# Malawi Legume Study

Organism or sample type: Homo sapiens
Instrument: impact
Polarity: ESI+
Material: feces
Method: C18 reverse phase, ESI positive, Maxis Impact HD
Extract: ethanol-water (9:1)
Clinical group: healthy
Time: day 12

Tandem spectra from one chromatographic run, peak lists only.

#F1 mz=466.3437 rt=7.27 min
155.0159 (28), 198.0570 (15), 239.1879 (11), 285.1183 (12), 294.3235 (43), 295.3293 (19), 313.2802 (19), 327.3425 (14), 337.2920 (16), 339.2183 (12), 347.2706 (14), 425.3138 (15), 464.3322 (17), 466.3498 (100)

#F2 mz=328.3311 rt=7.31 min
81.0739 (3), 85.1080 (5), 95.0914 (7), 182.1046 (2), 211.0793 (2), 250.7790 (2), 257.1840 (2), 267.2769 (3), 310.3184 (9), 311.3031 (11), 312.2978 (3), 312.3492 (3), 325.7302 (3), 328.3317 (100)

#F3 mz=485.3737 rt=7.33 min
85.0304 (6), 85.1040 (5), 108.0624 (7), 155.0143 (10), 173.0280 (9), 308.1717 (5), 313.2839 (100), 314.2871 (10), 393.2633 (6), 467.2855 (6), 482.3465 (11), 483.3284 (6), 483.3594 (8), 485.3702 (50)

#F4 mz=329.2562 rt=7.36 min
92.0499 (7), 116.0688 (8), 123.1209 (9), 131.0916 (9), 135.0850 (12), 161.1416 (8), 175.0817 (7), 181.1285 (7), 205.1320 (7), 267.2636 (7), 271.2557 (7), 295.1909 (8), 327.1615 (11), 329.2547 (100)

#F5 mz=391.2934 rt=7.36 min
81.0734 (8), 85.0340 (5), 111.0459 (7), 143.0708 (7), 171.0004 (6), 199.9823 (7), 250.1821 (7), 252.0783 (6), 264.2832 (8), 313.2182 (5), 338.2117 (5), 345.2210 (10), 363.2332 (34), 391.2991 (100)

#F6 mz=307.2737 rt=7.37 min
81.0745 (23), 83.0907 (7), 95.0891 (33), 96.0913 (8), 111.1219 (12), 123.1218 (8), 137.1378 (9), 165.1724 (13), 183.1466 (7), 196.1504 (7), 209.1632 (12), 223.1746 (11), 289.2654 (10), 307.2712 (100)

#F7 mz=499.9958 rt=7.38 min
125.0008 (8), 147.0507 (9), 179.1122 (8), 184.0799 (13), 206.7740 (10), 226.9720 (9), 299.2725 (9), 313.2785 (16), 433.2446 (8), 466.2190 (8), 497.3571 (27), 497.9803 (8), 498.3422 (15), 499.9953 (100)

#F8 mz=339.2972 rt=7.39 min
124.0922 (5), 151.1534 (6), 185.0997 (6), 268.9193 (7), 290.1586 (5), 299.2531 (5), 301.0789 (6), 322.2047 (6), 328.1776 (5), 328.6581 (6), 337.0019 (8), 337.1116 (100), 337.2896 (9), 339.3008 (100)

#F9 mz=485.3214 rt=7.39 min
95.0961 (9), 162.1184 (12), 173.0284 (8), 193.1820 (9), 310.3202 (8), 313.0457 (10), 313.2859 (100), 314.2888 (51), 377.2376 (9), 380.0914 (8), 469.3787 (9), 482.3871 (16), 483.3318 (11), 485.3174 (24)

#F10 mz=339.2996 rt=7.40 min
81.0726 (2), 97.0952 (2), 107.0890 (3), 123.1230 (2), 149.0175 (2), 218.0274 (3), 310.6936 (2), 310.9004 (2), 316.2184 (2), 329.1883 (2), 337.1129 (24), 337.2831 (9), 337.7737 (2), 339.2982 (100)

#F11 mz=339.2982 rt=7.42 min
111.0869 (2), 113.1310 (1), 127.1545 (1), 137.0638 (1), 150.1391 (1), 171.1478 (2), 195.1777 (1), 205.2085 (1), 322.2238 (2), 336.8437 (1), 337.0829 (1), 337.1173 (35), 337.2835 (7), 339.2982 (100)

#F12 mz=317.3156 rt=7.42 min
75.0475 (100), 85.1055 (16), 93.0355 (7), 93.0585 (47), 99.1202 (8), 105.0401 (8), 114.1439 (7), 127.1424 (9), 155.1881 (9), 177.1604 (6), 184.0801 (7), 238.1023 (7), 241.2436 (5), 251.0212 (5)

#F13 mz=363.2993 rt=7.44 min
158.9715 (31), 184.0899 (16), 205.1577 (15), 219.2177 (5), 224.9308 (8), 226.9559 (12), 253.1517 (5), 317.1155 (9), 320.1529 (8), 320.2608 (6), 330.3055 (6), 346.1602 (7), 363.2985 (100)

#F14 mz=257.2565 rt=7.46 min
81.0732 (3), 83.0514 (3), 85.1059 (5), 89.0633 (11), 95.0889 (3), 97.1052 (4), 103.0794 (7), 117.0946 (7), 131.1124 (2), 137.1354 (2), 145.1276 (3), 159.1429 (3), 201.1884 (2), 257.2570 (100)

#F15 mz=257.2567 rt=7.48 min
81.0730 (8), 83.0894 (4), 85.1055 (8), 87.0475 (3), 89.0634 (15), 95.0911 (6), 97.0681 (4), 97.1028 (3), 101.0638 (3), 103.0802 (18), 117.0940 (5), 135.1230 (4), 163.1510 (5), 257.2571 (100)

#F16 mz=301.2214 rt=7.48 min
79.0599 (7), 98.1080 (7), 118.0960 (7), 125.1040 (7), 146.1309 (6), 239.2477 (7), 240.2466 (9), 255.1236 (7), 256.1535 (8), 257.2515 (13), 258.2588 (80), 259.2565 (11), 276.2731 (33), 301.2185 (100)

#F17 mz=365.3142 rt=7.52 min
139.0905 (4), 200.1485 (6), 201.1467 (4), 215.9924 (4), 226.9616 (3), 237.1094 (4), 307.0709 (4), 318.2886 (3), 321.2961 (4), 325.1751 (3), 347.3191 (5), 362.9844 (4), 363.2993 (11), 365.3147 (100)

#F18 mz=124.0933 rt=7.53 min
83.0604 (5), 107.0656 (10), 124.0909 (100)

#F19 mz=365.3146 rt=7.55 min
85.0323 (7), 110.1085 (6), 116.0723 (7), 190.0183 (8), 201.0929 (7), 222.0923 (7), 227.1235 (7), 236.2548 (7), 242.0595 (11), 255.0589 (7), 293.1542 (6), 305.1760 (7), 363.2996 (11), 365.3110 (100)

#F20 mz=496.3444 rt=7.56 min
89.0629 (4), 98.9888 (3), 104.1128 (5), 133.0922 (10), 140.0740 (7), 177.1185 (6), 184.0805 (4), 199.1313 (3), 315.1788 (2), 339.3040 (6), 340.2917 (3), 493.8693 (4), 494.4141 (3), 496.3474 (100)

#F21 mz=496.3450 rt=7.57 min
89.0642 (7), 104.1102 (6), 125.0044 (3), 140.0754 (11), 144.0825 (4), 155.0166 (9), 184.0829 (21), 325.2222 (4), 339.2990 (5), 373.2422 (4), 428.2931 (3), 494.3323 (3), 494.3710 (4), 496.3477 (100)

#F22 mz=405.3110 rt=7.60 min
95.0916 (1), 119.0904 (1), 123.0865 (1), 125.0616 (1), 257.0644 (1), 284.1287 (1), 303.2375 (3), 306.2883 (1), 339.2335 (5), 357.2224 (1), 360.3421 (3), 397.8891 (1), 403.3328 (1), 405.3098 (100)

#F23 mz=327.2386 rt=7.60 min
85.1012 (7), 97.1036 (8), 109.1071 (8), 111.0850 (7), 140.1258 (6), 141.1304 (15), 142.1373 (8), 167.1580 (5), 253.2644 (8), 263.2467 (9), 281.2557 (13), 299.2673 (45), 300.2702 (7), 327.2376 (100)

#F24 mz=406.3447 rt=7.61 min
184.0793 (7), 227.0724 (8), 253.0601 (7), 267.0547 (8), 306.2930 (10), 319.3609 (7), 339.2410 (24), 360.3400 (26), 361.3340 (12), 393.7976 (9), 403.2442 (7), 404.1578 (6), 404.2390 (14), 406.3448 (100)

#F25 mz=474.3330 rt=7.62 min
123.0488 (8), 133.0917 (15), 140.0856 (8), 177.1183 (9), 190.9156 (9), 210.1241 (10), 251.0569 (12), 301.1087 (11), 307.1194 (9), 339.1899 (9), 424.6768 (8), 444.3353 (9), 472.3972 (8), 474.3318 (100)

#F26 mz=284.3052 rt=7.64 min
85.1052 (10), 95.0933 (7), 97.1055 (6), 101.0742 (4), 111.0837 (4), 121.1066 (4), 139.1188 (6), 143.1133 (5), 177.1705 (6), 191.1832 (4), 195.1787 (8), 223.2090 (4), 247.2552 (9), 284.3038 (100)

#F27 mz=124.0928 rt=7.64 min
123.0958 (12), 123.9667 (4), 124.0921 (100)

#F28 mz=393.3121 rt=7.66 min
83.0886 (4), 85.0329 (8), 95.0927 (8), 113.1364 (6), 155.0168 (4), 233.1729 (8), 265.2853 (6), 305.2549 (10), 320.2537 (9), 336.9548 (5), 337.1942 (5), 391.1803 (5), 391.3313 (10), 393.3109 (100)

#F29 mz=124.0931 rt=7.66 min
123.1006 (11), 123.1224 (5), 124.0578 (6), 124.0919 (100)

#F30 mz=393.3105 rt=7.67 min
111.0444 (4), 149.1392 (2), 183.2175 (2), 191.1520 (2), 197.0847 (2), 273.1060 (2), 277.3109 (2), 282.2966 (2), 305.2621 (5), 349.3110 (2), 351.1487 (2), 391.0338 (2), 391.3307 (15), 393.3120 (100)

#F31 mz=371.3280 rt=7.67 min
81.0751 (23), 95.0895 (12), 97.1074 (19), 121.1066 (17), 123.1216 (14), 135.1232 (14), 139.1182 (18), 149.1377 (23), 153.1338 (12), 163.1532 (14), 247.2517 (52), 248.2592 (12), 265.2612 (100), 283.2703 (35)

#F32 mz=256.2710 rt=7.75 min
83.0887 (6), 93.0736 (7), 95.0832 (5), 98.0992 (6), 113.0619 (6), 120.9935 (5), 191.1727 (7), 231.9131 (5), 256.2745 (100)

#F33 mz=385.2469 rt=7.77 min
114.0138 (6), 141.1003 (5), 168.1527 (6), 169.0586 (6), 254.9337 (5), 300.2277 (6), 309.2727 (10), 315.9360 (5), 316.2484 (5), 325.1469 (7), 357.0384 (5), 363.8806 (6), 383.3283 (12), 385.2455 (100)

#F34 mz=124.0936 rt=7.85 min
80.0542 (4), 107.0667 (3), 116.9792 (4), 124.0930 (100)

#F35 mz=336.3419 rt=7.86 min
81.0794 (55), 114.0957 (49), 123.1261 (49), 137.1405 (55), 139.1557 (43), 150.1190 (100), 153.1444 (47), 160.1455 (47), 179.0996 (40), 180.0795 (43), 198.9573 (40), 225.1064 (40), 235.2192 (45), 254.1473 (47)

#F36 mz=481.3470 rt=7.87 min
104.1138 (9), 165.0915 (7), 194.9796 (6), 277.9257 (7), 287.2767 (6), 307.1229 (6), 313.2574 (6), 313.2840 (11), 339.2416 (100), 340.2455 (6), 340.3106 (9), 341.3187 (17), 479.2747 (8), 481.3445 (28)

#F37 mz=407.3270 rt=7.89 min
106.1328 (12), 140.0765 (9), 158.9917 (9), 184.0799 (21), 190.1095 (7), 207.1788 (7), 266.1478 (10), 332.7097 (8), 368.9614 (7), 391.7715 (8), 397.4426 (11), 399.8634 (10), 405.3609 (7), 407.3273 (100)

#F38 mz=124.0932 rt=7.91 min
83.0669 (5), 116.9661 (5), 124.0925 (100)

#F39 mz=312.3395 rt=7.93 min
88.0814 (8), 140.0753 (4), 149.0663 (11), 172.1012 (4), 184.9014 (3), 218.8896 (4), 229.1670 (4), 231.0036 (3), 241.1035 (4), 253.8881 (3), 271.2935 (4), 310.1508 (4), 312.3397 (100)

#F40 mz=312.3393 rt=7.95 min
96.9311 (4), 107.9746 (3), 147.9639 (3), 151.1114 (3), 184.8993 (3), 216.8855 (3), 241.2817 (3), 247.2095 (4), 254.0289 (3), 270.3045 (4), 279.1345 (3), 296.3027 (4), 308.9230 (3), 312.3383 (100)

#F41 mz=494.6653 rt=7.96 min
86.0985 (8), 125.0054 (12), 127.1543 (8), 146.0462 (10), 184.0860 (23), 184.9026 (14), 331.6566 (7), 339.2695 (13), 339.3091 (32), 378.8338 (8), 446.8145 (9), 491.2905 (11), 492.3615 (11), 494.6635 (100)

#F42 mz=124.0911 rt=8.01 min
83.0617 (4), 84.0490 (4), 84.0672 (4), 102.9599 (4), 115.9668 (4), 124.0938 (100)

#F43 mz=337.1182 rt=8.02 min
84.8987 (3), 87.0495 (5), 123.1239 (5), 133.9875 (4), 221.0600 (4), 259.8719 (3), 307.1099 (4), 308.9269 (5), 309.1473 (3), 327.9213 (3), 328.3325 (5), 335.2012 (3), 335.2326 (6), 337.1176 (100)

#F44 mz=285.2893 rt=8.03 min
83.0863 (10), 85.1068 (20), 89.0644 (20), 103.0770 (14), 107.0949 (7), 129.1044 (15), 130.1000 (6), 150.1442 (6), 153.1308 (6), 163.1359 (10), 164.1700 (8), 191.1909 (6), 279.9286 (7), 285.2917 (100)

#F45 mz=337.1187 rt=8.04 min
121.0863 (3), 136.1194 (2), 175.1257 (3), 181.0928 (6), 223.1043 (5), 255.8794 (3), 265.1248 (3), 280.1676 (5), 294.0810 (3), 317.3078 (3), 335.2242 (3), 335.2835 (6), 335.3139 (6), 337.1149 (100)

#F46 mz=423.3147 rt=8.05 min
90.9862 (6), 117.0915 (7), 165.0986 (6), 173.0169 (7), 174.9947 (8), 177.0108 (13), 179.0489 (7), 189.0111 (9), 282.1877 (9), 364.7428 (8), 377.2152 (7), 395.2396 (14), 421.2408 (8), 423.3165 (100)

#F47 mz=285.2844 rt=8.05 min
85.1031 (14), 96.0821 (8), 97.0876 (8), 99.1223 (11), 101.0636 (8), 109.1017 (8), 117.0906 (18), 123.1221 (13), 175.0173 (10), 181.1637 (15), 191.1684 (8), 279.9149 (11), 281.8798 (11), 285.2831 (100)

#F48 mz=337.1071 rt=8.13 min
80.9482 (4), 97.1065 (4), 138.9110 (3), 162.8972 (5), 198.9612 (5), 216.1469 (4), 250.1207 (4), 256.2657 (4), 298.3138 (10), 299.3250 (5), 313.2192 (4), 317.2922 (4), 318.1552 (5), 337.1079 (100)

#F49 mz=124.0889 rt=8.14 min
83.0637 (9), 84.0584 (4), 94.0684 (5), 107.0630 (5), 108.0455 (4), 115.9649 (3), 116.9718 (4), 124.0882 (100)

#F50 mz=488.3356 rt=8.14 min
89.0596 (9), 124.0773 (7), 155.1088 (5), 166.0920 (4), 173.0079 (4), 177.1185 (4), 313.2788 (10), 314.2780 (7), 362.7338 (6), 411.5062 (7), 445.2911 (6), 466.5663 (5), 477.3419 (5), 488.3344 (100)

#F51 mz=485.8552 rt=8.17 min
89.0600 (86), 101.0695 (38), 133.0873 (100), 162.1148 (51), 166.0932 (70), 177.1159 (82), 210.1216 (62), 284.9982 (38), 340.7334 (41), 351.2037 (67), 393.1897 (45), 477.3463 (55), 477.8178 (47), 484.0353 (48)

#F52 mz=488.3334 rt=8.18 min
89.0603 (2), 166.0961 (1), 184.8925 (2), 221.1369 (1), 254.1440 (1), 351.2136 (3), 351.7100 (2), 370.8697 (1), 402.8464 (1), 466.0666 (2), 477.8656 (2), 485.2758 (2), 485.9814 (1), 488.3339 (100)

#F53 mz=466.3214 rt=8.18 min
87.0442 (6), 90.9801 (6), 124.0918 (4), 175.0981 (4), 198.9924 (5), 229.0493 (7), 267.1800 (5), 268.3016 (4), 282.8225 (5), 294.2886 (6), 313.3304 (13), 329.1862 (9), 418.9476 (7), 466.3186 (100)

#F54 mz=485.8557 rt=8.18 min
85.1032 (43), 89.0465 (39), 95.0871 (42), 133.0884 (51), 184.8891 (49), 203.0721 (39), 232.1321 (56), 239.2382 (42), 313.2712 (60), 351.1988 (62), 428.1048 (44), 449.2669 (58), 477.3408 (100), 483.3421 (46)

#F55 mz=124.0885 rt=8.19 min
116.9701 (5), 124.0879 (100)

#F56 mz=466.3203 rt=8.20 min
89.0597 (4), 107.0727 (3), 127.0369 (3), 155.0159 (5), 184.8926 (2), 229.0452 (3), 239.1565 (2), 281.8906 (2), 298.2675 (2), 329.1612 (2), 407.3082 (3), 408.3046 (3), 464.2590 (3), 466.3206 (100)

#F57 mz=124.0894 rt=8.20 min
83.0601 (3), 84.0454 (3), 92.9500 (2), 124.0886 (100)

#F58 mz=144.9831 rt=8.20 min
87.0479 (8), 103.9582 (6), 121.9338 (5), 121.9673 (100), 123.9649 (18), 133.1338 (4), 144.9855 (16)

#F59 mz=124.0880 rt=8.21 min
123.0914 (15), 123.9658 (8), 124.0885 (100)

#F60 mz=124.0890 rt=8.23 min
83.0607 (5), 94.0707 (4), 124.0883 (100)
